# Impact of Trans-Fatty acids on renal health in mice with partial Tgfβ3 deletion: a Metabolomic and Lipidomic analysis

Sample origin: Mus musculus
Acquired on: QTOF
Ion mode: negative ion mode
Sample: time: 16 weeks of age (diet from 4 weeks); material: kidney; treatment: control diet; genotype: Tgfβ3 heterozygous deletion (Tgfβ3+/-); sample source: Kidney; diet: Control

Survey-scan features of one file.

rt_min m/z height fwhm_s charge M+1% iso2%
29.62 217.952 9.3e2 13 - - -
29.65 180.907 1.6e3 13 - - -
29.65 104.959 9.4e2 20 - - -
29.65 892.946 8.9e2 38 - - -
29.68 375.843 1.0e3 74 - - -
29.70 94.981 9.0e2 22 - - -
29.72 220.978 1.9e3 179 - - -
29.72 152.902 9.0e2 10 - - -
29.73 449.971 9.2e2 17 - - -
29.75 180.913 1.4e3 15 - - -
29.77 180.900 1.8e3 15 - - -
29.77 178.977 1.1e3 10 - - -
29.77 340.204 9.9e2 64 - - -
29.77 256.935 9.1e2 30 - - -
29.78 160.989 2.7e3 16 - - -
29.78 1140.933 8.8e2 67 - - -
29.80 375.951 1.9e3 188 - - -
29.80 680.057 9.6e2 25 - - -
29.82 129.880 1.5e3 232 - - -
29.82 322.892 1.2e3 92 - - -
29.82 163.978 1.0e3 15 - - -
29.83 211.917 1.8e3 426 - - -
29.83 294.990 1.7e3 141 - - -
29.83 99.945 1.5e3 24 - - -
29.83 188.947 1.0e3 10 - - -
29.83 1024.945 9.4e2 16 - - -
29.85 696.967 1.1e3 202 - - -
29.85 119.946 9.3e2 25 - - -
29.87 254.934 1.8e3 185 - - -
29.87 1049.934 1.1e3 346 - - -
29.87 225.898 9.8e2 33 - - -
29.90 219.967 9.9e2 20 - - -
29.92 371.901 1.1e3 86 - - -
29.92 147.011 1.0e3 53 - - -
29.93 178.992 8.5e2 7 - - -
29.95 532.018 1.5e3 298 - - -
29.95 188.943 1.0e3 7 - - -
29.95 165.041 8.6e2 5 - - -
29.97 180.907 1.7e3 10 - - -
29.97 1051.942 1.0e3 316 - - -
29.97 528.972 9.3e2 74 - - -
30.00 338.874 2.4e3 692 - - -
30.00 1047.937 1.4e3 818 - - -
30.00 275.905 1.3e3 678 - - -
30.00 188.948 1.2e3 10 - - -
30.00 93.035 8.8e2 13 - - -
30.03 606.038 1.1e3 288 - - -
30.03 151.895 1.0e3 41 - - -
30.03 256.935 9.6e2 33 - - -
30.05 178.977 1.2e3 12 - - -
30.05 94.920 1.1e3 26 - - -
30.07 163.978 9.3e2 15 - - -
30.08 854.827 1.0e3 6 - - -
30.10 293.987 1.1e3 230 - - -
30.10 225.897 1.0e3 33 - - -
30.10 306.915 9.8e2 13 - - -
30.10 140.996 9.5e2 23 - - -
30.12 278.912 1.0e3 56 - - -
30.12 143.937 9.9e2 20 - - -
30.12 521.991 9.2e2 80 - - -
30.12 379.156 8.8e2 34 - - -
30.12 411.881 8.6e2 69 - - -
30.13 154.992 1.3e3 19 - - -
30.13 255.010 1.2e3 185 - - -
30.13 263.871 9.6e2 36 - - -
30.13 291.882 9.0e2 8 - - -
30.13 264.999 8.6e2 31 - - -
30.15 388.874 1.3e3 342 - - -
30.17 233.930 9.3e2 12 - - -
30.20 272.960 1.2e3 69 - - -
30.20 876.952 8.8e2 107 - - -
30.22 172.868 1.1e3 77 - - -
30.22 165.041 9.2e2 21 - - -
30.23 204.955 1.3e3 34 - - -
30.23 256.894 1.3e3 512 - - -
30.23 238.933 8.7e2 13 - - -
30.25 165.979 1.1e3 146 - - -
30.25 94.919 9.2e2 7 - - -
30.27 374.960 9.8e2 15 - - -
30.27 939.936 8.7e2 22 - - -
30.27 427.859 8.6e2 18 - - -
30.28 160.976 2.4e3 35 - - -
30.32 137.900 1.2e3 205 - - -
30.32 290.936 1.0e3 41 - - -
30.32 804.970 9.8e2 191 - - -
30.33 524.849 1.2e3 541 - - -
30.33 507.875 9.2e2 110 - - -
30.33 366.904 8.5e2 7 - - -
30.35 458.001 1.8e3 296 1 46 -
30.35 322.889 1.1e3 19 - - -
30.35 424.911 1.1e3 277 - - -
30.37 172.990 1.4e3 279 - - -
30.37 522.967 1.1e3 15 - - -
30.37 147.940 9.2e2 35 - - -
30.37 375.844 8.9e2 23 - - -
30.40 306.917 1.5e3 76 - - -
30.40 296.990 1.1e3 127 - - -
30.40 643.849 9.4e2 31 - - -
30.42 262.911 9.1e2 27 - - -
30.43 178.978 1.2e3 24 - - -
30.43 472.969 8.9e2 59 - - -
30.45 488.966 1.1e3 101 - - -
30.47 180.900 2.0e3 20 - - -
30.47 129.867 1.3e3 189 - - -
30.47 57.962 1.2e3 190 - - -
30.47 626.969 9.0e2 25 - - -
30.47 206.942 8.7e2 18 - - -
30.48 104.958 1.2e3 90 - - -
30.48 163.926 1.2e3 115 - - -
30.50 1012.929 8.9e2 158 - - -
30.50 182.898 8.9e2 43 - - -
30.52 889.939 1.0e3 316 - - -
30.53 96.939 9.7e2 9 - - -
30.57 152.899 1.2e3 65 - - -
30.58 94.981 1.2e3 70 - - -
30.58 204.956 1.1e3 36 - - -
30.58 578.968 9.3e2 184 - - -
30.62 299.934 1.5e3 149 - - -
30.62 94.921 1.2e3 50 - - -
30.65 398.890 1.0e3 10 - - -
30.67 447.973 1.3e3 271 - - -
30.67 256.934 8.6e2 37 - - -
30.68 131.969 1.1e3 131 - - -
30.70 266.151 1.3e3 99 - - -
30.70 105.014 8.6e2 32 - - -
30.72 510.980 1.1e3 77 - - -
30.72 488.830 9.8e2 64 - - -
30.72 596.007 8.7e2 42 - - -
30.75 307.856 2.7e3 689 - - -
30.75 178.951 1.3e3 7 - - -
30.77 384.983 2.1e3 297 - - -
30.80 340.204 1.1e3 90 - - -
30.83 294.953 2.5e3 647 - - -
30.83 1140.933 8.8e2 29 - - -
30.83 265.969 8.5e2 8 - - -
30.85 218.869 1.8e3 304 - - -
30.85 114.949 1.0e3 17 - - -
30.87 328.955 1.7e3 191 - - -
30.87 174.996 9.7e2 14 - - -
30.87 260.916 8.9e2 22 - - -
30.88 131.996 1.1e3 60 - - -
30.88 680.057 9.2e2 36 - - -
30.90 297.901 1.0e3 93 - - -
30.90 217.952 8.5e2 58 - - -
30.92 147.940 9.7e2 100 - - -
30.92 696.968 9.5e2 124 - - -
30.92 892.945 9.3e2 39 - - -
30.92 460.985 9.2e2 19 - - -
30.92 876.953 9.2e2 60 - - -
30.92 103.949 8.9e2 16 - - -
30.93 385.981 1.3e3 296 - - -
30.93 154.992 1.2e3 15 - - -
30.93 303.913 9.5e2 21 - - -
30.93 375.843 9.1e2 82 - - -
30.95 806.976 1.1e3 57 - - -
30.95 236.929 9.1e2 16 - - -
30.97 152.979 1.2e3 86 - - -
30.97 322.895 9.3e2 13 - - -
30.97 290.939 8.9e2 17 - - -
30.97 119.932 8.8e2 15 - - -
30.98 57.962 1.1e3 44 - - -
31.00 165.938 9.2e2 48 - - -
31.00 191.001 9.2e2 13 - - -
31.02 294.989 1.8e3 64 - - -
31.02 165.041 1.1e3 34 - - -
31.02 374.955 1.1e3 58 - - -
31.02 219.967 1.0e3 81 - - -
31.02 1024.941 9.5e2 53 - - -
31.02 690.964 9.0e2 84 - - -
31.03 449.970 9.7e2 21 - - -
31.03 981.939 9.2e2 140 - - -
31.07 178.992 1.0e3 40 - - -
31.07 222.950 9.0e2 53 - - -
31.07 213.915 8.9e2 27 - - -
31.08 151.895 1.1e3 39 - - -
31.08 225.898 1.1e3 30 - - -
31.10 329.029 1.3e3 112 - - -
31.10 789.946 8.9e2 19 - - -
31.12 352.918 8.9e2 16 - - -
31.13 690.962 9.2e2 16 - - -
31.15 118.943 8.6e2 10 - - -
31.17 191.948 2.8e3 578 - - -
31.17 114.949 8.9e2 36 - - -
31.17 207.920 8.5e2 19 - - -
31.18 203.941 1.0e3 70 - - -
31.20 136.863 1.7e3 308 - - -
31.22 105.014 8.8e2 59 - - -
31.23 176.952 2.5e3 306 - - -
31.23 96.939 8.6e2 20 - - -
31.25 120.939 2.1e3 210 - - -
31.25 352.921 9.7e2 10 - - -
31.25 892.944 9.2e2 27 - - -
31.25 152.900 9.0e2 43 - - -
31.27 99.945 1.4e3 88 - - -
31.27 474.976 1.2e3 139 - - -
31.27 248.902 8.6e2 19 - - -
31.27 118.943 8.6e2 7 - - -
31.28 160.977 2.5e3 32 - - -
31.28 290.936 1.1e3 49 - - -
31.28 236.929 8.7e2 27 - - -
